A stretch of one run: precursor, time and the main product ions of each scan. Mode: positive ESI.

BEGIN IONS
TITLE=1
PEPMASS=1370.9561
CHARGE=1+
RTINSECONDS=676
327.0772 3
383.1396 16
384.1429 4
439.2018 47
440.2052 13
495.2644 100
496.2678 30
497.2705 4
551.3271 48
552.3305 16
607.3890 45
608.3926 18
663.4511 79
664.4545 33
665.4577 6
708.5083 9
END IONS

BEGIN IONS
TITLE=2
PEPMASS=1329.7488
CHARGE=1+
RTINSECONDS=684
410.1392 12
412.1559 51
430.1667 17
440.1969 15
483.2057 13
484.2131 58
485.2179 12
495.2648 13
496.2683 21
497.2703 14
501.2161 20
502.2231 38
525.2401 26
697.3109 15
769.3831 17
841.4393 38
842.4436 14
869.4735 13
894.4800 12
900.4540 25
912.4909 100
913.4949 28
END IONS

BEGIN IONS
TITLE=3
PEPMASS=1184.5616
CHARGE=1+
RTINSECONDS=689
410.1402 20
412.1555 92
430.1664 33
440.1875 18
453.1824 18
483.2050 22
484.2131 93
485.2191 22
501.2155 50
502.2231 60
525.2394 41
540.0939 53
684.2211 45
697.3108 21
755.2704 62
769.3823 23
841.4401 53
842.4439 24
869.4735 18
894.4806 24
912.4909 100
913.4933 45
END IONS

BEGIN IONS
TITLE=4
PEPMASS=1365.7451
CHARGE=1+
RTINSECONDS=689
236.0887 7
380.2182 6
410.2279 11
412.1562 14
430.1666 4
452.2754 4
484.2128 17
501.2171 5
502.2234 13
508.1709 3
525.2413 8
697.3102 6
715.2996 4
769.3832 6
841.4405 9
912.4907 10
913.4932 4
934.4458 4
935.4644 13
936.4529 39
937.4566 16
1365.7443 100
END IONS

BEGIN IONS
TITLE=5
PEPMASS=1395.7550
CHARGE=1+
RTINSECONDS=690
236.0887 46
380.2183 43
412.1557 39
430.1665 15
434.2654 13
450.2601 11
466.2560 20
484.2123 43
485.2181 16
502.2227 26
524.2052 26
525.2405 18
675.3014 10
769.3823 10
841.4396 14
912.4949 11
935.4796 46
936.4812 20
950.4704 10
951.4723 13
966.4614 20
1395.7539 100
END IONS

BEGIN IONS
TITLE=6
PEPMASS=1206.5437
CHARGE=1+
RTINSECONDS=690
294.0488 8
365.9781 26
366.9839 5
420.0253 3
535.0883 6
559.0878 4
705.1995 4
706.2036 34
707.2068 6
759.2407 4
776.2593 3
777.2526 100
778.2559 20
END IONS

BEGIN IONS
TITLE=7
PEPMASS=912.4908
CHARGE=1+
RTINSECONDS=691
288.0519 11
408.1240 11
410.1398 27
412.1556 93
412.2799 13
413.1592 13
428.1506 12
430.1662 40
440.1878 16
453.1825 11
465.1304 16
483.2054 16
484.2129 100
485.2179 20
501.2160 37
502.2232 67
525.2398 36
697.3101 14
769.3833 13
841.4408 31
869.4713 12
912.4907 33
END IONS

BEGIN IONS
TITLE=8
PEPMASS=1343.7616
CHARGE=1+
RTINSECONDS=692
412.1561 81
430.1669 39
440.1867 19
483.2067 37
484.2138 81
485.2213 28
495.2642 31
501.2169 69
502.2225 56
525.2410 35
663.4514 21
825.4137 26
841.4394 41
842.4398 25
843.4251 23
870.4786 23
894.4749 40
895.4724 23
896.4652 27
912.4887 100
913.4862 66
914.4717 72
END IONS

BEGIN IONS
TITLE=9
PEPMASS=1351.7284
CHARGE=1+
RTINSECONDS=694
236.0885 10
244.0933 4
380.2177 8
410.1399 4
412.1558 19
430.1670 4
440.1855 4
465.1291 5
484.2129 19
501.2162 4
502.2238 12
525.2400 8
697.3103 5
769.3832 4
841.4381 7
912.4903 10
922.4596 10
923.4440 17
924.4389 4
935.4794 12
936.4801 5
1351.7277 100
END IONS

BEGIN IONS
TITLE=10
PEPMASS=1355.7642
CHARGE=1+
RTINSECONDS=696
410.1384 22
412.1559 87
430.1666 42
440.1876 26
465.1322 22
470.1985 24
483.2054 87
484.2128 87
498.1919 22
501.2165 55
502.2225 40
525.2405 39
607.2443 32
811.3976 25
841.4413 24
855.4215 44
882.4464 40
883.4498 19
908.4591 27
912.4892 51
926.4697 100
927.4715 27
END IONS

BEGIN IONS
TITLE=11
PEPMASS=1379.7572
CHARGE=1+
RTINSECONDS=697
236.0886 13
380.2182 10
410.1395 8
412.1557 31
413.1599 10
430.1660 10
440.1868 7
465.1296 8
484.2127 33
485.2169 13
501.2166 8
502.2230 20
525.2408 12
769.3828 8
841.4391 10
842.4428 8
912.4901 9
913.4933 10
935.4794 7
936.4848 10
950.4647 14
1379.7550 100
END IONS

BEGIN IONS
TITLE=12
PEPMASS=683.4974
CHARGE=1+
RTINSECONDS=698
60.0445 3
299.1970 90
300.2002 10
340.2232 6
343.1867 100
344.1898 10
END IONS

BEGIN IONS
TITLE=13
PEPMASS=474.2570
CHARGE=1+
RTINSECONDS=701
52.0694 2
62.9817 8
124.9123 2
159.1860 2
173.0061 7
183.9520 2
190.0832 8
214.1060 3
215.1097 2
229.0680 25
241.0676 7
259.0477 2
273.0582 24
403.2129 2
430.2307 4
432.1717 4
433.1793 2
434.2638 3
456.2480 3
474.2575 100
END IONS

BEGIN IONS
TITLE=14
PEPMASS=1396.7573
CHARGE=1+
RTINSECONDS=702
236.0883 14
380.2181 11
412.1555 27
430.1662 9
440.1878 7
465.1297 8
484.2122 29
485.2172 10
501.2158 7
502.2231 18
525.2400 13
645.2560 12
697.3104 8
769.3839 8
841.4412 12
842.4452 7
912.4927 11
913.4920 7
935.4748 8
966.4602 15
967.4668 14
1396.7561 100
END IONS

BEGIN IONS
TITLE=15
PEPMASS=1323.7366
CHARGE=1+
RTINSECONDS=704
412.1555 77
412.2834 16
430.1666 27
440.1866 17
444.1841 34
453.1815 14
465.1311 18
483.2053 19
484.2131 97
485.2145 24
501.2160 31
502.2225 63
525.2399 48
697.3087 31
769.3831 34
841.4390 59
842.4440 15
869.4688 24
894.4690 18
912.4892 100
913.4934 24
1323.7261 79
END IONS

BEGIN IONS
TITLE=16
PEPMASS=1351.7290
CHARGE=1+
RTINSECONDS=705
236.0886 13
380.2180 10
412.1559 15
430.1663 5
440.1882 4
465.1288 4
484.2127 18
485.2177 3
501.2167 4
502.2227 12
524.2051 5
525.2405 9
609.2993 4
697.3104 4
769.3818 6
841.4393 7
912.4916 6
922.4487 5
923.4446 11
935.4804 11
936.4789 4
1351.7277 100
END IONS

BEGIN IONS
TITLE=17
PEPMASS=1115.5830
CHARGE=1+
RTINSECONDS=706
214.1063 18
412.1552 49
442.2026 14
465.1300 30
468.2199 16
483.2046 14
484.2135 39
502.2238 30
525.2385 21
596.2499 20
607.2382 20
609.2973 55
637.2903 15
650.3235 27
703.3028 14
825.4438 74
826.4482 16
839.4231 19
853.4586 14
896.4962 100
897.4991 26
1115.5845 59
END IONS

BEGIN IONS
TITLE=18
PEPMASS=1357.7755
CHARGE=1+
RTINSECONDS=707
410.1397 10
412.1560 27
430.1663 11
465.1304 9
482.1986 10
483.2043 12
484.2127 30
501.2155 19
502.2226 20
517.2094 8
525.2390 15
697.3110 9
767.3673 10
839.4240 16
841.4402 14
857.4351 19
910.4768 13
912.4902 35
913.4927 14
927.4768 16
928.4850 100
929.4880 17
END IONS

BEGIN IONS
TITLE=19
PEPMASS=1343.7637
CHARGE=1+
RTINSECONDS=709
410.1363 24
412.1557 82
413.1599 23
430.1679 42
440.1891 26
465.1345 24
468.1806 28
483.2036 35
484.2145 99
485.2231 32
486.1952 32
501.2159 65
502.2223 69
525.2402 48
697.3153 26
841.4380 39
842.4436 33
894.4767 42
896.4624 34
912.4905 100
913.4874 69
914.4728 66
END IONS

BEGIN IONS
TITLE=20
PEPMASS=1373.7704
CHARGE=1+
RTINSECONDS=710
410.1396 9
412.1557 40
430.1669 16
483.2060 15
484.2131 41
485.2208 9
501.2159 32
502.2229 33
525.2396 22
607.2433 8
609.2976 9
697.3115 15
769.3818 11
823.4309 8
841.4406 35
842.4437 13
869.4715 13
894.4780 15
912.4908 100
913.4937 40
926.4702 13
944.4777 22
END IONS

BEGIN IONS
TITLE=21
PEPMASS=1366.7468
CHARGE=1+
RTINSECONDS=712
236.0885 16
380.2183 11
412.1559 21
430.1663 8
434.2668 6
452.2746 6
484.2126 23
485.2174 10
501.2163 6
502.2234 16
508.1721 8
525.2440 11
697.3099 6
715.2965 9
769.3845 6
841.4391 9
912.4910 7
935.4768 7
936.4541 64
937.4561 54
938.4618 15
1366.7468 100
END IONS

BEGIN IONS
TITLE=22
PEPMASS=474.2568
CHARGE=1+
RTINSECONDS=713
62.9818 13
77.9688 3
136.0613 1
157.0104 2
171.9971 2
173.0053 7
190.0830 9
214.0799 2
214.1060 2
229.0678 35
241.0667 7
268.1298 2
273.0574 28
320.0404 1
402.2001 2
403.2056 3
404.2153 6
430.2330 5
432.1726 3
433.1801 3
456.2493 7
474.2574 100
END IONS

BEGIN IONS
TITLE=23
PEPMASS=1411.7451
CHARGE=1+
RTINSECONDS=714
236.0889 10
380.2177 9
410.1404 8
412.1557 33
430.1670 11
465.1306 7
484.2129 36
501.2168 8
502.2231 23
525.2407 15
697.3113 10
769.3823 11
841.4393 19
869.4734 9
912.4905 26
913.4955 7
935.4804 13
937.4572 7
982.4774 7
1365.7443 50
1366.7448 16
1411.7426 100
END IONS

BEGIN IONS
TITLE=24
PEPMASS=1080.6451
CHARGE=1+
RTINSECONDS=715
418.2147 14
419.1738 31
433.1900 16
447.2066 9
472.2621 62
473.2662 8
579.2982 100
580.3019 13
607.3306 15
633.3456 51
651.3555 86
652.3622 13
669.3665 9
793.4687 14
811.4750 9
821.5006 22
839.5106 26
847.5159 36
865.5259 84
866.5304 20
883.5368 64
884.5406 19
END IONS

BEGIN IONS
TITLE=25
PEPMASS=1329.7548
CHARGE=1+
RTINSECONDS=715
410.1391 15
412.1554 56
430.1658 23
465.1305 14
472.2162 17
483.2049 17
484.2132 58
485.2196 15
501.2155 34
502.2231 51
525.2394 33
596.2527 13
609.2971 19
697.3094 14
769.3815 19
841.4390 56
842.4434 16
869.4716 19
894.4819 23
900.4614 26
912.4901 100
913.4944 30
END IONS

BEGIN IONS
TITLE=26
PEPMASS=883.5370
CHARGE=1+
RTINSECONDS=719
258.0906 5
400.2050 15
402.2212 8
418.2153 20
419.1737 6
433.1917 7
454.2518 24
472.2623 100
473.2664 16
522.2286 7
526.3091 8
579.2988 26
593.3148 11
649.3403 6
651.3557 5
739.4235 21
740.4254 7
793.4681 6
811.4800 51
812.4832 19
865.5261 9
883.5365 89
END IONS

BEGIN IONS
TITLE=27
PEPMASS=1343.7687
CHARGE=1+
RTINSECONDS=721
412.1559 61
413.1603 19
430.1664 32
440.1878 19
483.2055 28
484.2131 81
485.2241 26
486.1892 25
501.2162 63
502.2222 60
525.2394 37
697.3082 18
841.4378 45
842.4387 27
843.4342 19
894.4819 33
895.4796 25
896.4650 31
898.4744 22
912.4899 100
913.4915 60
914.4765 64
END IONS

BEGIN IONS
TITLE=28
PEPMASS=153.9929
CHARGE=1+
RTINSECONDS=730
79.9962 5
89.0017 49
90.0004 11
98.0070 22
99.0057 6
101.0108 21
112.0175 100
113.0162 29
113.9632 6
114.0161 5
117.9591 11
131.9738 3
135.9697 8
140.9750 6
END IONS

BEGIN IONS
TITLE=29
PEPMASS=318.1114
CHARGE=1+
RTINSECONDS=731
60.0444 3
229.0733 3
236.0571 5
254.0687 12
272.0798 100
273.0834 6
277.0854 8
290.0903 30
295.0956 37
313.1059 5
318.1123 10
END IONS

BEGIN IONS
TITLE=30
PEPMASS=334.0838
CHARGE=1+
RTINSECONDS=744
158.9734 14
176.9839 6
252.0302 9
270.0414 88
271.0440 6
288.0519 99
289.0548 7
293.0573 100
294.0601 9
311.0678 26
334.0836 16
END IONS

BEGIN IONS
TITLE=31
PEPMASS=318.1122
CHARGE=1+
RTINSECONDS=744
113.9633 5
197.8904 8
198.8541 10
214.8945 7
215.9009 11
216.8645 6
226.8486 9
235.8692 7
244.8590 43
253.8799 21
254.0685 11
254.8434 42
267.8979 8
272.0797 91
272.8539 100
273.0838 5
276.8963 17
277.0468 5
277.8586 11
290.0902 30
295.0953 21
295.8665 21
END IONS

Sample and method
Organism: Alternaria
Acquired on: Q Exactive
Run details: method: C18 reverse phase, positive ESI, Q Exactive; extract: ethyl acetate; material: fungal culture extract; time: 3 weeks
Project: Chemical and Genetic Fungal Diversity
